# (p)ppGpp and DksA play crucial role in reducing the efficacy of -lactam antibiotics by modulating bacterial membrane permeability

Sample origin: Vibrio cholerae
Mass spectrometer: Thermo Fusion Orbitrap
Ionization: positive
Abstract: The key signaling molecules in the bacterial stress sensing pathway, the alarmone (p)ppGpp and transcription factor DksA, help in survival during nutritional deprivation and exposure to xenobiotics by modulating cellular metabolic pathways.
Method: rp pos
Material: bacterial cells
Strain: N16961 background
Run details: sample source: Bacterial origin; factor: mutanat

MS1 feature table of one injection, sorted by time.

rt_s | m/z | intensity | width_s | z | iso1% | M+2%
354 | 201.1121 | 3.9e3 | 12 | - | - | -
355 | 139.0754 | 1.8e4 | 25 | - | - | -
355 | 519.1390 | 1.6e4 | 50 | - | - | -
355 | 205.0859 | 1.2e4 | 137 | - | - | -
355 | 164.1363 | 5.4e3 | 20 | - | - | -
355 | 392.2878 | 4.4e3 | 44 | - | - | -
357 | 180.1019 | 1.5e4 | 5 | - | - | -
357 | 280.9936 | 7.9e3 | 135 | - | - | -
357 | 290.1893 | 6.0e3 | 7 | - | - | -
357 | 207.1591 | 5.6e3 | 66 | - | - | -
357 | 193.0288 | 4.7e3 | 48 | - | - | -
357 | 145.0860 | 4.2e3 | 16 | - | - | -
357 | 345.1950 | 4.0e3 | 9 | - | - | -
357 | 199.0943 | 3.7e3 | 34 | - | - | -
359 | 401.1143 | 2.8e4 | 7 | - | - | -
359 | 173.0288 | 6.8e3 | 215 | - | - | -
359 | 434.7803 | 6.7e3 | 9 | - | - | -
359 | 226.1591 | 5.8e3 | 80 | - | - | -
359 | 115.0384 | 4.9e3 | 27 | - | - | -
359 | 181.0020 | 4.8e3 | 53 | - | - | -
359 | 100.0839 | 4.6e3 | 16 | - | - | -
359 | 104.0707 | 4.0e3 | 14 | - | - | -
359 | 139.1393 | 3.8e3 | 11 | - | - | -
361 | 167.0131 | 2.9e4 | 250 | - | - | -
361 | 215.0663 | 4.2e3 | 12 | - | - | -
361 | 158.0812 | 4.2e3 | 27 | - | - | -
361 | 81.0172 | 4.1e3 | 39 | - | - | -
361 | 267.1956 | 3.9e3 | 12 | - | - | -
362 | 136.0757 | 4.2e3 | 69 | - | - | -
364 | 288.2251 | 7.8e3 | 332 | - | - | -
364 | 405.5649 | 7.4e3 | 7 | - | - | -
364 | 171.1015 | 6.3e3 | 11 | - | - | -
364 | 251.2007 | 4.3e3 | 20 | - | - | -
364 | 191.1794 | 3.6e3 | 18 | - | - | -
364 | 217.1435 | 3.2e3 | 12 | - | - | -
366 | 283.1752 | 3.1e4 | 7 | - | - | -
366 | 261.1445 | 2.7e4 | 9 | - | - | -
366 | 300.2007 | 1.9e4 | 9 | - | - | -
366 | 243.1339 | 1.5e4 | 9 | - | - | -
366 | 265.2526 | 6.2e3 | 165 | - | - | -
366 | 146.0812 | 5.9e3 | 163 | - | - | -
366 | 341.2664 | 5.0e3 | 57 | - | - | -
366 | 167.0679 | 4.3e3 | 23 | - | - | -
366 | 189.1638 | 4.1e3 | 23 | - | - | -
368 | 148.9758 | 2.5e4 | 14 | - | - | -
368 | 376.2596 | 5.5e3 | 25 | - | - | -
368 | 464.1306 | 4.3e3 | 14 | - | - | -
370 | 221.1900 | 1.3e4 | 447 | - | - | -
370 | 257.2111 | 3.3e3 | 16 | - | - | -
371 | 138.0550 | 1.6e4 | 34 | - | - | -
371 | 594.1582 | 6.0e3 | 153 | - | - | -
371 | 224.0670 | 4.0e3 | 27 | - | - | -
371 | 357.0668 | 4.0e3 | 37 | - | - | -
371 | 215.2006 | 3.7e3 | 9 | - | - | -
371 | 193.1223 | 3.6e3 | 35 | - | - | -
373 | 420.2287 | 2.6e4 | 9 | 3 | 48 | -
373 | 183.0992 | 8.8e3 | 16 | - | - | -
373 | 169.0859 | 7.1e3 | 170 | - | - | -
373 | 332.2796 | 6.0e3 | 57 | - | - | -
373 | 203.1278 | 5.6e3 | 62 | - | - | -
373 | 253.2527 | 5.5e3 | 69 | - | - | -
373 | 175.1110 | 4.9e3 | 39 | - | - | -
373 | 449.1217 | 3.8e3 | 11 | - | - | -
373 | 308.8617 | 3.8e3 | 14 | - | - | -
373 | 129.0660 | 3.6e3 | 11 | - | - | -
375 | 373.0379 | 1.2e4 | 9 | - | - | -
375 | 215.0891 | 7.7e3 | 7 | - | - | -
375 | 368.0825 | 7.6e3 | 11 | - | - | -
375 | 211.1329 | 3.9e3 | 44 | - | - | -
377 | 205.0859 | 1.4e4 | 59 | - | - | -
377 | 141.0659 | 4.3e3 | 43 | - | - | -
377 | 293.2881 | 3.7e3 | 44 | - | - | -
377 | 150.0155 | 3.0e3 | 23 | - | - | -
378 | 148.9758 | 2.5e4 | 53 | - | - | -
378 | 417.2345 | 1.4e4 | 5 | - | - | -
378 | 223.2057 | 1.3e4 | 266 | - | - | -
378 | 183.1016 | 1.1e4 | 75 | - | - | -
378 | 387.2207 | 8.9e3 | 9 | - | - | -
378 | 241.2049 | 6.7e3 | 55 | - | - | -
378 | 229.1799 | 5.3e3 | 160 | - | - | -
378 | 81.0530 | 5.0e3 | 78 | - | - | -
378 | 115.0386 | 4.9e3 | 18 | - | - | -
378 | 313.1986 | 4.7e3 | 25 | - | - | -
378 | 263.2493 | 4.4e3 | 25 | - | - | -
378 | 237.1853 | 4.1e3 | 44 | - | - | -
378 | 212.0529 | 3.5e3 | 23 | - | - | -
380 | 115.0755 | 2.8e4 | 443 | - | - | -
380 | 446.5522 | 2.0e4 | 7 | - | - | -
380 | 271.1709 | 1.3e4 | 7 | - | - | -
380 | 143.9969 | 5.3e3 | 82 | - | - | -
380 | 169.0472 | 4.6e3 | 9 | - | - | -
380 | 104.0788 | 4.5e3 | 11 | - | - | -
380 | 195.0994 | 4.2e3 | 23 | - | - | -
380 | 234.9462 | 4.0e3 | 37 | - | - | -
380 | 102.0093 | 3.3e3 | 20 | - | - | -
382 | 185.1536 | 2.2e4 | 525 | - | - | -
382 | 215.1642 | 1.2e4 | 438 | - | - | -
382 | 171.1014 | 9.5e3 | 20 | - | - | -
382 | 157.0859 | 9.3e3 | 177 | - | - | -
382 | 429.2709 | 6.9e3 | 11 | - | - | -
382 | 195.1380 | 5.9e3 | 135 | - | - | -
382 | 195.1227 | 5.4e3 | 20 | - | - | -
382 | 236.2091 | 5.0e3 | 71 | - | - | -
382 | 137.0591 | 4.7e3 | 44 | - | - | -
382 | 243.1956 | 4.6e3 | 71 | - | - | -
382 | 197.1155 | 4.5e3 | 39 | - | - | -
382 | 134.0380 | 4.1e3 | 34 | - | - | -
382 | 159.9692 | 4.0e3 | 50 | - | - | -
382 | 244.8861 | 3.7e3 | 28 | - | - | -
382 | 227.2370 | 3.6e3 | 16 | - | - | -
384 | 114.0551 | 9.2e3 | 278 | - | - | -
384 | 225.1481 | 4.6e3 | 43 | - | - | -
384 | 242.2196 | 4.1e3 | 20 | - | - | -
384 | 239.1491 | 3.9e3 | 20 | - | - | -
384 | 119.0704 | 3.9e3 | 20 | - | - | -
384 | 143.0816 | 3.8e3 | 18 | - | - | -
384 | 95.0605 | 3.6e3 | 20 | - | - | -
385 | 153.0339 | 2.1e4 | 174 | - | - | -
385 | 418.5481 | 8.1e3 | 9 | - | - | -
385 | 225.1962 | 5.9e3 | 122 | - | - | -
385 | 152.9692 | 4.2e3 | 50 | - | - | -
385 | 345.1950 | 4.0e3 | 14 | - | - | -
385 | 217.0319 | 3.7e3 | 14 | - | - | -
387 | 439.5627 | 1.7e4 | 9 | - | - | -
387 | 155.0703 | 7.1e3 | 167 | - | - | -
387 | 161.0961 | 5.1e3 | 91 | - | - | -
387 | 306.2428 | 4.6e3 | 59 | - | - | -
389 | 665.3177 | 2.1e4 | 7 | - | - | -
389 | 455.4072 | 9.7e3 | 69 | - | - | -
389 | 316.2233 | 7.5e3 | 9 | - | - | -
389 | 284.9286 | 6.0e3 | 23 | - | - | -
389 | 153.0071 | 4.6e3 | 23 | - | - | -
389 | 111.0554 | 4.5e3 | 16 | - | - | -
389 | 142.9495 | 4.2e3 | 18 | - | - | -
389 | 209.1148 | 4.1e3 | 14 | - | - | -
389 | 222.1125 | 4.0e3 | 11 | - | - | -
389 | 239.0890 | 4.0e3 | 21 | - | - | -
389 | 158.0812 | 3.1e3 | 23 | - | - | -
391 | 241.2048 | 6.4e3 | 30 | - | - | -
391 | 274.9388 | 4.5e3 | 14 | - | - | -
391 | 145.0496 | 3.9e3 | 12 | - | - | -
391 | 168.0080 | 3.7e3 | 25 | - | - | -
393 | 241.2162 | 2.1e4 | 525 | - | - | -
393 | 165.0910 | 1.6e4 | 16 | - | - | -
393 | 169.0859 | 1.3e4 | 25 | - | - | -
393 | 191.0679 | 5.7e3 | 21 | - | - | -
393 | 195.1226 | 4.7e3 | 16 | - | - | -
393 | 185.0057 | 4.0e3 | 14 | - | - | -
393 | 168.9803 | 3.3e3 | 12 | - | - | -
394 | 327.2014 | 3.4e4 | 7 | - | - | -
394 | 187.0965 | 5.8e3 | 124 | - | - | -
394 | 313.2738 | 5.7e3 | 259 | - | - | -
394 | 70.9806 | 5.5e3 | 83 | - | - | -
394 | 76.0395 | 4.9e3 | 80 | - | - | -
394 | 129.0542 | 4.8e3 | 14 | - | - | -
394 | 215.0663 | 4.6e3 | 20 | - | - | -
394 | 393.2977 | 3.9e3 | 48 | - | - | -
394 | 617.1985 | 3.4e3 | 20 | - | - | -
396 | 237.0793 | 3.3e4 | 321 | - | - | -
396 | 298.0820 | 7.9e3 | 64 | - | - | -
396 | 360.2132 | 6.1e3 | 12 | - | - | -
398 | 167.1067 | 1.5e4 | 76 | - | - | -
398 | 265.2163 | 4.3e3 | 27 | - | - | -
398 | 537.0991 | 4.3e3 | 12 | - | - | -
398 | 179.1067 | 4.3e3 | 12 | - | - | -
398 | 141.0659 | 4.0e3 | 11 | - | - | -
400 | 299.1264 | 6.7e3 | 236 | - | - | -
400 | 117.1023 | 6.0e3 | 66 | - | - | -
400 | 165.0523 | 5.7e3 | 30 | - | - | -
400 | 145.0860 | 5.5e3 | 25 | - | - | -
400 | 281.2476 | 4.2e3 | 39 | - | - | -
400 | 122.0893 | 3.9e3 | 21 | - | - | -
401 | 159.1016 | 5.7e3 | 83 | - | - | -
401 | 520.1390 | 4.8e3 | 27 | - | - | -
401 | 239.0762 | 4.7e3 | 11 | - | - | -
401 | 449.1219 | 4.6e3 | 28 | - | - | -
401 | 220.1778 | 3.9e3 | 39 | - | - | -
403 | 282.2792 | 5.7e3 | 137 | - | - | -
403 | 285.2789 | 4.6e3 | 19 | - | - | -
403 | 215.1281 | 3.4e3 | 7 | - | - | -
405 | 621.8417 | 1.8e4 | 9 | 2 | 53 | -
405 | 183.0628 | 6.2e3 | 11 | - | - | -
405 | 195.1226 | 6.2e3 | 19 | - | - | -
405 | 177.0071 | 4.7e3 | 99 | - | - | -
405 | 279.2724 | 4.3e3 | 48 | - | - | -
405 | 205.1223 | 4.3e3 | 30 | - | - | -
405 | 292.2200 | 4.0e3 | 12 | - | - | -
407 | 348.2134 | 3.1e4 | 9 | 3 | 76 | -
407 | 461.2429 | 1.4e4 | 7 | - | - | -
407 | 143.0703 | 1.1e4 | 48 | - | - | -
407 | 86.0602 | 7.2e3 | 87 | - | - | -
407 | 299.1983 | 6.2e3 | 60 | - | - | -
407 | 179.1047 | 4.4e3 | 39 | - | - | -
407 | 153.0063 | 4.3e3 | 11 | - | - | -
407 | 387.0962 | 4.1e3 | 28 | - | - | -
409 | 521.8166 | 1.2e4 | 7 | - | - | -
409 | 565.3326 | 1.1e4 | 9 | 2 | 71 | -
409 | 181.0406 | 8.6e3 | 9 | - | - | -
409 | 149.1173 | 7.5e3 | 7 | - | - | -
409 | 151.1482 | 6.3e3 | 199 | - | - | -
409 | 167.0679 | 6.2e3 | 83 | - | - | -
409 | 257.1360 | 5.2e3 | 122 | - | - | -
409 | 165.1638 | 4.4e3 | 35 | - | - | -
409 | 289.2374 | 4.0e3 | 21 | - | - | -
409 | 223.0960 | 3.7e3 | 27 | - | - | -
409 | 209.0784 | 3.4e3 | 19 | - | - | -
409 | 189.1638 | 3.2e3 | 20 | - | - | -
410 | 392.2181 | 3.0e4 | 12 | - | - | -
410 | 353.7161 | 1.3e4 | 5 | - | - | -
410 | 116.1071 | 7.2e3 | 190 | - | - | -
410 | 131.0704 | 5.1e3 | 73 | - | - | -
410 | 165.1274 | 4.3e3 | 44 | - | - | -
410 | 181.0837 | 4.2e3 | 69 | - | - | -
410 | 158.1257 | 3.8e3 | 18 | - | - | -
410 | 223.8841 | 3.1e3 | 9 | - | - | -
412 | 463.2552 | 1.7e4 | 7 | - | - | -
412 | 375.0951 | 6.1e3 | 35 | - | - | -
412 | 249.1849 | 5.3e3 | 43 | - | - | -
412 | 164.1363 | 4.2e3 | 21 | - | - | -
412 | 110.1047 | 4.0e3 | 37 | - | - | -
412 | 332.2796 | 4.0e3 | 19 | - | - | -
412 | 203.1067 | 3.9e3 | 21 | - | - | -
412 | 104.0707 | 3.8e3 | 16 | - | - | -
412 | 203.1431 | 3.4e3 | 27 | - | - | -
414 | 346.1974 | 1.9e4 | 9 | - | - | -
414 | 125.0598 | 1.4e4 | 197 | - | - | -
414 | 123.0034 | 8.9e3 | 142 | - | - | -
414 | 302.2076 | 5.8e3 | 14 | - | - | -
414 | 255.1955 | 5.0e3 | 27 | - | - | -
414 | 159.9823 | 4.6e3 | 21 | - | - | -
414 | 227.2370 | 3.9e3 | 14 | - | - | -
414 | 207.2107 | 3.3e3 | 18 | - | - | -
416 | 241.2046 | 6.4e3 | 18 | - | - | -
416 | 171.0630 | 4.8e3 | 32 | - | - | -
416 | 235.1905 | 4.2e3 | 41 | - | - | -
416 | 390.1115 | 4.0e3 | 19 | - | - | -
416 | 168.0080 | 4.0e3 | 11 | - | - | -
416 | 123.0917 | 4.0e3 | 18 | - | - | -
417 | 328.2233 | 2.2e4 | 12 | - | - | -
417 | 468.7526 | 1.1e4 | 7 | - | - | -
417 | 421.3222 | 6.4e3 | 222 | - | - | -
417 | 173.0808 | 6.3e3 | 67 | - | - | -
417 | 157.0261 | 5.8e3 | 9 | - | - | -
417 | 144.9809 | 4.6e3 | 37 | - | - | -
417 | 159.1128 | 4.0e3 | 11 | - | - | -
419 | 135.0441 | 1.2e4 | 14 | - | - | -
419 | 217.1071 | 7.3e3 | 41 | - | - | -
419 | 313.2141 | 6.4e3 | 296 | - | - | -
419 | 151.9746 | 5.2e3 | 87 | - | - | -
419 | 100.0839 | 5.0e3 | 20 | - | - | -
419 | 277.0959 | 4.8e3 | 11 | - | - | -
421 | 318.2025 | 9.5e3 | 7 | - | - | -
421 | 360.1954 | 7.9e3 | 9 | - | - | -
421 | 201.1122 | 4.5e3 | 21 | - | - | -
421 | 103.0060 | 3.6e3 | 18 | - | - | -
423 | 255.1721 | 9.1e3 | 208 | - | - | -
423 | 153.0539 | 4.5e3 | 9 | - | - | -
424 | 153.0910 | 1.1e4 | 388 | - | - | -
424 | 125.1326 | 4.5e3 | 14 | - | - | -
424 | 217.1588 | 3.9e3 | 25 | - | - | -
424 | 265.2163 | 3.6e3 | 12 | - | - | -
426 | 136.0757 | 5.2e3 | 28 | - | - | -
426 | 216.1288 | 5.0e3 | 32 | - | - | -
426 | 137.0595 | 5.0e3 | 35 | - | - | -
426 | 243.2319 | 4.8e3 | 96 | - | - | -
426 | 225.1472 | 4.4e3 | 41 | - | - | -
426 | 171.1744 | 3.8e3 | 28 | - | - | -
428 | 209.1148 | 2.2e4 | 11 | - | - | -
428 | 148.9758 | 2.1e4 | 23 | - | - | -
428 | 343.7047 | 1.5e4 | 7 | - | - | -
428 | 205.0859 | 1.2e4 | 23 | - | - | -
428 | 118.0686 | 9.6e3 | 165 | - | - | -
428 | 227.1643 | 5.5e3 | 135 | - | - | -
428 | 129.0544 | 5.0e3 | 34 | - | - | -
428 | 342.2389 | 4.4e3 | 9 | - | - | -
428 | 118.0945 | 4.3e3 | 53 | - | - | -
428 | 253.2526 | 4.1e3 | 20 | - | - | -
428 | 250.2014 | 3.9e3 | 25 | - | - | -
430 | 670.0010 | 2.6e4 | 5 | 3 | 105 | -
430 | 340.2596 | 2.6e4 | 7 | - | - | -
430 | 362.2415 | 2.5e4 | 7 | - | - | -
430 | 171.1016 | 9.7e3 | 35 | - | - | -
430 | 151.0746 | 6.2e3 | 27 | - | - | -
430 | 213.1486 | 5.5e3 | 41 | - | - | -
430 | 127.0391 | 4.6e3 | 82 | - | - | -
430 | 119.0704 | 3.8e3 | 23 | - | - | -
432 | 501.2530 | 3.0e4 | 7 | 3 | 53 | -
432 | 127.0754 | 2.5e4 | 74 | - | - | -
432 | 413.2759 | 8.4e3 | 12 | - | - | -
432 | 112.0758 | 4.6e3 | 11 | - | - | -
432 | 238.0790 | 3.9e3 | 7 | - | - | -
432 | 293.2881 | 3.6e3 | 12 | - | - | -
432 | 428.3819 | 3.5e3 | 21 | - | - | -
433 | 318.1813 | 3.0e4 | 7 | - | - | -
433 | 203.1278 | 4.4e3 | 18 | - | - | -
433 | 152.0165 | 4.2e3 | 44 | - | - | -
433 | 145.0860 | 4.1e3 | 30 | - | - | -
433 | 292.2201 | 3.6e3 | 14 | - | - | -
435 | 446.2608 | 3.2e4 | 7 | - | - | -
435 | 74.0966 | 2.8e4 | 158 | - | - | -
435 | 478.1461 | 1.1e4 | 113 | - | - | -
435 | 235.0941 | 8.9e3 | 9 | - | - | -
435 | 380.1818 | 8.5e3 | 11 | - | - | -
435 | 341.2665 | 5.5e3 | 59 | - | - | -
435 | 195.1226 | 5.2e3 | 28 | - | - | -
435 | 154.9557 | 4.9e3 | 16 | - | - | -
435 | 153.0536 | 4.2e3 | 28 | - | - | -
435 | 141.0542 | 3.7e3 | 19 | - | - | -
435 | 169.0472 | 3.6e3 | 12 | - | - | -
435 | 270.2510 | 3.4e3 | 27 | - | - | -
437 | 443.7660 | 2.9e4 | 7 | - | - | -
437 | 236.6784 | 2.2e4 | 7 | - | - | -
437 | 279.1703 | 1.7e4 | 11 | - | - | -
437 | 479.1433 | 9.2e3 | 149 | - | - | -
437 | 71.9520 | 4.1e3 | 28 | - | - | -
437 | 375.0951 | 4.0e3 | 12 | - | - | -
437 | 207.1356 | 3.7e3 | 12 | - | - | -
437 | 179.1048 | 3.6e3 | 11 | - | - | -
439 | 162.9914 | 3.3e4 | 9 | - | - | -
439 | 273.2425 | 1.3e4 | 278 | - | - | -
439 | 396.2316 | 6.6e3 | 9 | - | - | -
439 | 225.1851 | 5.9e3 | 216 | - | - | -
439 | 207.1592 | 5.6e3 | 16 | - | - | -
439 | 313.1987 | 5.0e3 | 32 | - | - | -
440 | 253.2163 | 7.6e3 | 39 | - | - | -
440 | 222.1126 | 5.2e3 | 21 | - | - | -
440 | 217.8672 | 5.1e3 | 39 | - | - | -
440 | 271.1693 | 4.9e3 | 9 | - | - | -
440 | 237.1852 | 4.4e3 | 12 | - | - | -
440 | 284.9286 | 3.5e3 | 35 | - | - | -
442 | 141.0911 | 1.8e4 | 108 | - | - | -
442 | 167.1066 | 1.5e4 | 21 | - | - | -
442 | 593.8433 | 9.8e3 | 5 | - | - | -
442 | 205.0119 | 9.5e3 | 66 | - | - | -
442 | 215.1431 | 6.4e3 | 16 | - | - | -
442 | 306.2429 | 5.5e3 | 99 | - | - | -
442 | 252.1887 | 4.9e3 | 90 | - | - | -
442 | 153.0066 | 4.7e3 | 50 | - | - | -
442 | 209.0785 | 3.6e3 | 9 | - | - | -
442 | 299.1984 | 3.2e3 | 16 | - | - | -
444 | 129.0911 | 1.7e4 | 475 | - | - | -
444 | 213.0733 | 1.2e4 | 16 | - | - | -
444 | 206.0668 | 5.8e3 | 48 | - | - | -
444 | 299.2468 | 4.3e3 | 18 | - | - | -
444 | 131.0704 | 3.6e3 | 11 | - | - | -
444 | 205.1224 | 3.6e3 | 11 | - | - | -
446 | 330.2388 | 1.4e4 | 9 | - | - | -
446 | 241.2048 | 8.5e3 | 21 | - | - | -
446 | 81.0530 | 6.0e3 | 103 | - | - | -
446 | 139.1393 | 4.4e3 | 19 | - | - | -
446 | 449.3603 | 4.0e3 | 30 | - | - | -
446 | 195.1016 | 3.1e3 | 16 | - | - | -
448 | 162.9914 | 3.4e4 | 12 | - | - | -
448 | 250.9031 | 7.7e3 | 122 | - | - | -
448 | 195.0649 | 5.0e3 | 16 | - | - | -
449 | 459.2802 | 3.3e4 | 5 | - | - | -
449 | 477.1463 | 3.1e4 | 289 | - | - | -
449 | 217.1071 | 2.8e4 | 9 | - | - | -
449 | 225.1824 | 1.4e4 | 135 | - | - | -
449 | 185.0808 | 9.2e3 | 43 | - | - | -
449 | 217.0471 | 8.8e3 | 7 | - | - | -
449 | 279.1203 | 6.9e3 | 39 | - | - | -
449 | 211.2057 | 5.5e3 | 44 | - | - | -
451 | 279.1703 | 9.4e3 | 7 | - | - | -
451 | 95.0605 | 5.9e3 | 44 | - | - | -
451 | 131.9615 | 4.7e3 | 18 | - | - | -
453 | 148.9758 | 1.7e4 | 20 | - | - | -
453 | 141.0139 | 1.5e4 | 154 | - | - | -
453 | 372.1058 | 1.2e4 | 27 | - | - | -
453 | 667.7223 | 1.1e4 | 11 | - | - | -
453 | 91.0391 | 1.0e4 | 192 | - | - | -
453 | 271.1152 | 6.4e3 | 14 | - | - | -
453 | 138.0550 | 5.6e3 | 74 | - | - | -
453 | 187.0714 | 4.5e3 | 16 | - | - | -
453 | 280.0968 | 3.9e3 | 39 | - | - | -
453 | 163.1118 | 3.4e3 | 16 | - | - | -
455 | 550.3219 | 2.9e4 | 7 | - | - | -
455 | 496.2734 | 2.5e4 | 9 | 2 | 83 | -
455 | 302.2075 | 1.8e4 | 9 | - | - | -
455 | 238.0790 | 5.7e3 | 18 | - | - | -
455 | 203.1066 | 4.3e3 | 23 | - | - | -
456 | 586.6505 | 1.4e4 | 7 | 3 | 129 | -
456 | 88.0839 | 9.3e3 | 60 | - | - | -
456 | 191.0679 | 7.5e3 | 16 | - | - | -
456 | 196.0029 | 3.3e3 | 14 | - | - | -
458 | 342.2388 | 1.8e4 | 9 | - | - | -
458 | 360.2130 | 1.6e4 | 16 | - | - | -
458 | 205.0859 | 1.3e4 | 23 | - | - | -
458 | 169.0859 | 1.0e4 | 25 | - | - | -
458 | 104.0788 | 4.7e3 | 34 | - | - | -
458 | 129.0544 | 4.7e3 | 27 | - | - | -
458 | 310.8587 | 3.7e3 | 12 | - | - | -
458 | 179.0679 | 3.6e3 | 18 | - | - | -
460 | 153.0911 | 1.4e4 | 122 | - | - | -
460 | 225.1482 | 4.9e3 | 14 | - | - | -
460 | 181.0859 | 4.3e3 | 39 | - | - | -
462 | 169.1204 | 3.1e4 | 9 | - | - | -
462 | 453.5781 | 1.5e4 | 9 | - | - | -
462 | 112.1203 | 7.5e3 | 321 | - | - | -
462 | 469.0991 | 6.3e3 | 169 | - | - | -
